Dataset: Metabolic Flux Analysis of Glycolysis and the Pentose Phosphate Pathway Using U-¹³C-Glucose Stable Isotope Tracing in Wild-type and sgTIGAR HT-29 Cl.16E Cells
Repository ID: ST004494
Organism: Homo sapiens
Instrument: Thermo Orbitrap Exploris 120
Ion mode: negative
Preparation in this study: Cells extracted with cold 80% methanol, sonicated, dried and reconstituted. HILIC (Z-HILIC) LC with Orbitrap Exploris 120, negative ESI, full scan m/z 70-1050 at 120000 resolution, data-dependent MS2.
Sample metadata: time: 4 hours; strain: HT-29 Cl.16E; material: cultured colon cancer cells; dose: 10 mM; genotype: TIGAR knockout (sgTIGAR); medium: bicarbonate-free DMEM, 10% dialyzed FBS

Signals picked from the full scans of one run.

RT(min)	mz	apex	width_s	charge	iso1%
6.65	96.009	1.8e5	7	-	-
6.65	158.939	1.8e5	5	-	-
6.65	212.095	1.7e5	2	-	-
6.65	636.137	7.9e5	7	-	-
6.65	135.021	7.8e5	8	-	-
6.65	112.052	7.5e5	146	-	-
6.65	307.572	6.9e5	3	-	-
6.65	177.023	5.1e5	3	-	-
6.65	317.063	3.9e5	2	2	44
6.65	868.628	2.9e5	4	2	91
6.65	89.024	2.9e5	43	-	-
6.65	297.568	2.8e5	2	-	-
6.65	651.108	2.4e5	5	-	-
6.65	407.008	2.0e5	4	-	-
6.65	865.117	1.9e5	4	2	119
6.66	130.042	2.6e5	3	-	-
6.66	277.106	2.2e5	4	-	-
6.66	286.050	2.0e5	4	-	-
6.66	634.130	1.2e6	7	-	-
6.66	281.038	6.2e5	6	-	-
6.66	92.034	2.4e5	12	-	-
6.67	95.025	2.6e5	5	-	-
6.67	637.141	8.7e5	7	-	-
6.67	129.019	7.3e5	7	-	-
6.67	669.058	3.4e5	3	-	-
6.67	639.148	2.4e5	4	-	-
6.67	361.996	2.4e5	3	-	-
6.68	333.029	4.8e5	2	2	37
6.68	168.989	3.9e5	13	-	-
6.68	334.032	3.3e5	3	1	31
6.69	667.064	1.3e6	3	1	23
6.69	141.017	1.0e6	5	-	-
6.69	116.026	9.5e5	2	-	-
6.69	201.026	7.2e5	19	1	12
6.69	669.071	4.5e5	4	1	46
6.69	656.112	4.1e5	3	-	-
6.69	671.081	2.8e5	3	1	56
6.69	334.026	1.8e5	3	-	-
6.69	657.116	5.7e5	4	1	35
6.69	293.997	1.9e5	5	-	-
6.70	93.009	1.8e5	77	-	-
6.70	655.109	1.2e6	4	-	-
6.70	677.090	5.3e5	4	1	29
6.70	689.046	1.7e5	3	-	-
6.71	236.988	2.2e5	4	-	-
6.71	135.021	6.3e5	2	-	-
6.71	679.098	2.5e5	4	1	42
6.72	442.017	6.2e5	5	1	14
6.72	78.959	5.8e5	3	-	-
6.72	447.034	5.6e5	5	1	42
6.72	526.925	2.5e5	4	-	-
6.73	133.014	1.6e6	4	-	-
6.73	135.021	6.5e5	6	-	-
6.73	115.004	5.9e5	3	-	-
6.73	531.942	2.4e5	5	1	32
6.74	141.017	1.5e6	3	-	-
6.74	194.906	1.4e6	2	-	-
6.74	189.040	2.6e5	3	-	-
6.75	134.895	3.5e5	7	-	-
6.76	143.991	3.1e5	9	-	-
6.77	272.883	2.6e5	5	-	-
6.78	146.966	8.1e5	5	-	-
6.79	141.017	1.7e6	4	-	-
6.79	194.906	1.6e6	7	-	-
6.80	452.082	1.2e6	4	1	14
6.80	474.064	3.0e5	4	1	15
6.81	196.036	1.5e6	1	-	-
6.81	133.014	1.4e6	3	-	-
6.81	194.030	1.1e6	1	-	-
6.81	88.040	1.7e5	53	-	-
6.81	113.016	1.6e6	2	-	-
6.81	290.968	9.1e5	3	1	6
6.81	168.989	3.6e5	17	-	-
6.82	112.012	1.7e6	2	-	-
6.82	115.022	9.4e5	2	-	-
6.82	173.009	5.9e5	2	-	-
6.82	115.004	5.3e5	5	-	-
6.82	295.984	3.9e5	3	-	-
6.82	194.030	1.5e6	3	-	-
6.82	135.021	5.6e5	3	-	-
6.82	312.950	2.5e5	4	-	-
6.82	177.023	2.2e5	2	-	-
6.83	175.016	5.5e5	2	-	-
6.83	116.026	4.8e5	4	-	-
6.83	613.050	2.9e5	4	-	-
6.83	85.029	2.3e5	4	-	-
6.83	410.018	1.8e5	4	-	-
6.83	203.087	3.3e5	4	-	-
6.83	293.997	2.0e5	3	-	-
6.83	639.140	1.9e5	4	-	-
6.83	300.010	1.8e5	4	-	-
6.84	114.019	1.0e6	3	-	-
6.84	584.044	9.7e5	4	-	-
6.84	589.061	7.1e5	4	-	-
6.84	297.000	6.9e5	3	1	17
6.84	601.009	6.2e5	5	1	22
6.84	202.079	5.5e5	4	1	15
6.84	614.052	3.5e5	4	1	34
6.84	88.012	2.3e5	4	-	-
6.84	192.023	9.6e5	3	-	-
6.84	294.993	8.8e5	3	1	9
6.84	197.040	8.8e5	4	-	-
6.84	408.012	7.7e5	4	1	23
6.84	634.028	7.6e5	5	1	34
6.84	323.029	3.3e5	4	-	-
6.84	618.020	3.2e5	4	-	-
6.84	299.007	2.9e5	4	-	-
6.84	129.019	2.8e5	4	-	-
6.84	748.970	1.9e5	5	-	-
6.84	178.026	1.8e5	4	-	-
6.84	89.043	1.8e5	4	-	-
6.85	612.046	1.2e6	4	-	-
6.85	87.009	5.2e5	3	-	-
6.85	134.895	3.9e5	7	-	-
6.85	622.991	3.9e5	5	-	-
6.85	118.041	3.6e5	4	-	-
6.85	177.023	3.2e5	2	-	-
6.85	644.987	2.9e5	5	-	-
6.85	631.519	2.5e5	4	2	62
6.85	173.009	6.2e5	3	-	-
6.85	620.528	2.8e5	4	2	41
6.85	175.016	6.1e5	2	1	20
6.85	650.993	5.9e5	5	1	13
6.86	133.014	1.3e6	3	-	-
6.86	656.010	2.4e5	5	1	32
6.86	732.996	3.1e5	6	-	-
6.87	115.004	4.8e5	4	-	-
6.87	195.033	8.2e5	1	-	-
6.88	116.929	7.3e5	1	-	-
6.89	195.906	2.6e5	13	-	-
6.94	282.958	1.8e5	9	-	-
6.94	143.991	6.1e5	11	-	-
6.94	305.023	3.2e5	37	-	-
6.95	410.987	2.5e5	9	1	12
6.97	387.026	2.4e5	12	-	-
7.03	78.959	2.0e5	33	-	-
7.05	141.017	1.6e6	3	-	-
7.05	337.111	2.6e5	10	-	-
7.05	419.114	3.0e5	10	-	-
7.05	533.204	2.2e5	6	-	-
7.06	131.083	1.7e6	8	1	6
7.06	501.117	2.5e5	12	1	17
7.06	156.078	2.3e5	8	1	8
7.06	255.107	1.4e6	9	-	-
7.06	258.082	1.2e6	7	1	7
7.07	369.198	7.1e5	5	1	13
7.07	451.201	2.4e5	5	1	15
7.07	143.991	4.1e5	2	-	-
7.07	191.020	2.5e5	4	-	-
7.08	154.947	3.3e5	56	-	-
7.08	231.063	3.2e5	8	1	8
7.12	141.017	1.8e6	4	-	-
7.15	168.989	3.1e5	2	-	-
7.19	116.929	6.1e5	11	-	-
7.20	116.973	2.1e5	21	-	-
7.20	96.970	1.8e5	37	-	-
7.22	116.972	2.1e5	1	-	-
7.28	116.972	2.1e5	1	-	-
7.28	119.947	1.8e5	40	-	-
7.32	116.973	2.3e5	3	-	-
7.33	223.020	2.3e5	105	-	-
7.33	143.991	7.2e5	6	-	-
7.34	116.929	6.2e5	5	-	-
7.35	194.906	8.2e5	2	-	-
7.36	134.895	1.8e5	22	-	-
7.37	143.991	6.5e5	3	-	-
7.37	116.929	6.0e5	4	-	-
7.39	116.972	1.9e5	2	-	-
7.40	168.989	3.4e5	15	-	-
7.45	146.102	2.4e5	3	-	-
7.47	203.057	2.2e5	12	1	9
7.48	230.076	1.1e6	13	1	8
7.48	131.083	2.7e5	1	-	-
7.48	227.101	9.3e5	8	1	10
7.48	473.111	1.8e5	12	-	-
7.49	313.186	4.1e5	8	1	14
7.55	194.906	6.5e5	1	-	-
7.57	141.017	1.7e6	7	-	-
7.58	131.083	5.1e5	6	-	-
7.59	141.017	1.7e6	2	-	-
7.62	141.017	1.7e6	2	-	-
7.62	116.972	1.8e5	4	-	-
7.63	194.906	6.9e5	18	-	-
7.66	141.017	1.7e6	1	-	-
7.70	116.929	5.3e5	9	-	-
7.71	168.989	3.9e5	19	-	-
7.74	116.972	2.0e5	7	-	-
7.76	134.895	1.7e5	11	-	-
7.78	145.098	4.6e5	4	-	-
7.79	116.972	2.2e5	3	-	-
7.79	116.929	5.5e5	6	-	-
7.82	168.989	4.0e5	8	-	-
7.82	116.929	5.2e5	2	-	-
7.83	143.991	6.7e5	22	1	3
7.84	116.929	5.6e5	2	-	-
7.85	134.895	1.7e5	9	-	-
7.86	116.972	2.2e5	3	-	-
7.89	119.947	2.2e5	24	-	-
7.91	194.906	6.0e5	17	-	-
7.93	116.929	5.4e5	7	-	-
7.94	116.972	2.3e5	3	-	-
7.96	145.098	2.4e5	12	-	-
7.99	116.929	5.4e5	3	-	-
8.01	143.991	7.1e5	10	-	-
8.01	119.947	2.5e5	5	-	-
8.01	116.973	2.5e5	5	-	-
8.02	134.895	1.8e5	5	-	-
8.05	143.991	6.9e5	1	-	-
8.05	116.972	2.4e5	2	-	-
8.06	410.987	3.2e5	70	-	-
8.06	481.977	2.4e5	37	-	-
8.07	134.895	1.8e5	3	-	-
8.09	116.972	2.4e5	2	-	-
8.11	119.947	2.8e5	2	-	-
8.13	116.972	2.5e5	2	-	-
8.13	119.947	2.5e5	1	-	-
8.14	345.015	1.8e5	67	1	12
8.15	120.032	1.7e5	43	-	-
8.15	168.989	4.3e5	25	-	-
8.15	119.947	2.7e5	2	-	-
8.16	143.992	6.3e5	3	-	-
8.18	116.972	2.3e5	2	-	-
8.18	134.895	1.9e5	5	-	-
8.19	119.947	2.7e5	2	-	-
8.21	116.972	2.5e5	2	-	-
8.22	143.991	7.1e5	6	-	-
8.22	134.895	1.7e5	2	-	-
8.24	134.895	1.8e5	3	-	-
8.25	116.972	2.3e5	4	-	-
8.27	143.991	6.8e5	1	-	-
8.27	194.906	4.3e5	40	-	-
8.29	116.972	2.2e5	2	-	-
8.29	119.947	2.7e5	5	-	-
8.30	143.991	6.6e5	3	-	-
8.30	141.017	1.8e6	2	-	-
8.31	328.984	2.8e5	81	-	-
8.33	116.972	2.2e5	1	-	-
8.33	116.929	5.4e5	9	-	-
8.33	143.991	6.4e5	4	-	-
8.34	116.972	2.1e5	4	-	-
8.36	119.947	3.0e5	4	-	-
8.38	168.989	4.6e5	9	-	-
8.39	143.991	6.2e5	2	-	-
8.40	119.947	3.3e5	4	-	-
8.42	134.895	1.9e5	11	-	-
8.43	141.017	1.7e6	3	-	-
8.43	143.991	5.7e5	2	-	-
8.43	116.972	2.2e5	2	-	-
8.44	119.947	3.2e5	2	-	-
8.47	116.972	2.1e5	2	-	-
8.47	134.895	1.9e5	3	-	-
8.48	168.989	5.1e5	6	-	-
8.48	141.017	1.7e6	7	-	-
8.48	143.991	5.9e5	7	-	-
8.48	116.972	2.1e5	2	-	-
8.52	168.989	4.7e5	1	-	-
8.54	119.947	3.5e5	2	-	-
8.54	134.895	1.8e5	3	-	-
8.55	116.929	5.2e5	6	-	-
8.56	168.989	4.9e5	2	-	-
8.56	116.972	2.1e5	3	-	-
8.58	168.989	4.9e5	2	-	-
8.58	246.981	3.7e5	101	-	-
8.60	119.947	3.5e5	4	-	-
8.61	143.991	5.3e5	4	-	-
8.62	116.929	5.3e5	5	-	-
8.63	116.972	2.0e5	4	-	-
8.65	119.947	3.6e5	2	-	-
8.67	143.991	4.7e5	2	-	-
8.67	119.947	3.5e5	2	-	-
8.70	168.989	5.2e5	6	-	-
8.70	116.929	5.2e5	3	-	-
8.71	85.004	2.0e5	13	-	-
8.72	116.972	2.0e5	4	-	-
8.72	134.895	2.0e5	11	-	-
8.73	143.991	4.4e5	4	-	-
8.74	141.017	1.5e6	2	-	-
8.75	116.929	5.1e5	1	-	-
8.75	119.947	3.7e5	2	-	-
8.76	141.017	1.5e6	2	-	-
8.77	168.989	5.6e5	4	-	-
8.77	248.973	2.0e5	55	-	-
8.77	134.895	2.0e5	5	-	-
8.78	119.947	3.8e5	2	-	-
8.79	116.929	5.1e5	3	-	-
8.79	116.972	1.7e5	4	-	-
8.81	143.991	3.7e5	1	-	-
8.81	168.989	5.4e5	3	-	-
8.81	119.947	4.1e5	2	-	-
8.82	141.017	1.5e6	10	-	-
8.84	143.991	3.5e5	5	-	-
8.85	331.959	2.4e5	91	-	-
8.86	168.989	5.8e5	3	-	-
8.86	116.929	5.4e5	4	-	-
8.87	119.947	4.2e5	2	-	-
8.88	134.895	1.8e5	4	-	-
8.89	168.989	5.8e5	2	-	-
8.90	116.929	5.7e5	2	-	-
8.90	85.004	1.9e5	3	-	-
8.91	168.989	6.1e5	3	-	-
8.92	143.991	3.0e5	4	-	-
8.93	119.947	4.2e5	2	-	-
8.97	134.895	2.1e5	4	-	-
8.99	143.991	2.9e5	2	-	-
9.00	119.947	4.3e5	2	-	-
9.01	73.030	2.0e5	40	-	-
9.01	134.895	1.7e5	1	-	-
9.01	143.991	3.0e5	3	-	-
9.02	384.972	5.2e5	120	-	-
9.03	168.989	6.2e5	3	-	-
9.05	134.895	2.0e5	3	-	-
9.06	168.989	6.1e5	3	-	-
9.06	141.017	1.4e6	14	-	-
9.07	73.030	2.0e5	5	-	-
9.08	134.895	2.1e5	2	-	-
9.12	143.991	2.6e5	5	-	-
9.12	168.989	6.1e5	4	-	-
9.13	119.947	4.8e5	9	-	-
9.13	121.944	1.7e5	5	-	-
9.15	112.052	4.6e5	33	-	-
9.16	116.929	5.7e5	2	-	-
9.16	134.895	2.2e5	4	-	-
9.17	143.991	2.5e5	1	-	-
9.17	85.004	2.5e5	16	-	-
9.18	168.989	6.2e5	2	-	-
9.19	134.895	2.0e5	2	-	-
9.20	143.991	2.5e5	2	-	-
9.20	116.929	5.8e5	2	-	-
9.21	172.958	1.9e5	14	-	-
9.21	168.989	6.2e5	5	-	-
9.22	143.991	2.3e5	3	-	-
9.24	119.947	4.8e5	2	-	-
9.24	224.028	2.5e5	53	-	-
9.27	143.991	2.7e5	7	-	-
9.27	121.944	1.8e5	8	-	-
9.29	116.929	5.8e5	5	-	-
9.30	168.989	6.4e5	2	-	-
9.32	119.947	4.8e5	2	-	-
9.33	116.929	5.5e5	1	-	-
9.34	134.895	2.2e5	2	-	-
9.35	239.060	3.9e5	51	-	-
9.35	209.155	3.2e5	41	-	-
9.36	134.895	2.0e5	3	-	-
9.37	168.989	6.5e5	2	-	-
9.37	116.929	5.7e5	6	-	-
9.37	270.135	1.7e5	61	-	-
9.38	85.004	5.5e5	1	-	-
9.38	119.947	5.2e5	5	-	-
9.38	143.991	2.6e5	1	-	-
9.40	168.989	6.2e5	1	-	-
9.40	143.991	2.6e5	3	-	-
9.41	283.264	6.4e5	57	-	-
9.41	281.249	2.7e5	54	-	-
9.42	168.989	5.8e5	1	-	-
9.42	134.895	2.2e5	3	-	-
9.43	172.958	2.1e5	12	-	-
9.44	168.989	6.2e5	2	-	-
9.45	154.947	2.2e5	6	-	-
9.45	116.929	5.7e5	1	-	-
9.47	143.991	2.8e5	4	-	-
9.48	168.989	6.1e5	2	-	-
9.48	116.929	5.5e5	2	-	-
9.48	119.947	4.9e5	3	-	-
9.48	231.944	2.4e5	34	-	-
9.50	73.030	2.2e5	24	-	-
9.50	134.895	2.0e5	2	-	-
9.52	120.032	2.0e5	4	-	-
9.63	120.032	1.9e5	2	1	6
9.70	120.032	2.0e5	6	-	-
9.91	120.032	1.9e5	9	-	-
9.97	120.032	2.0e5	2	-	-
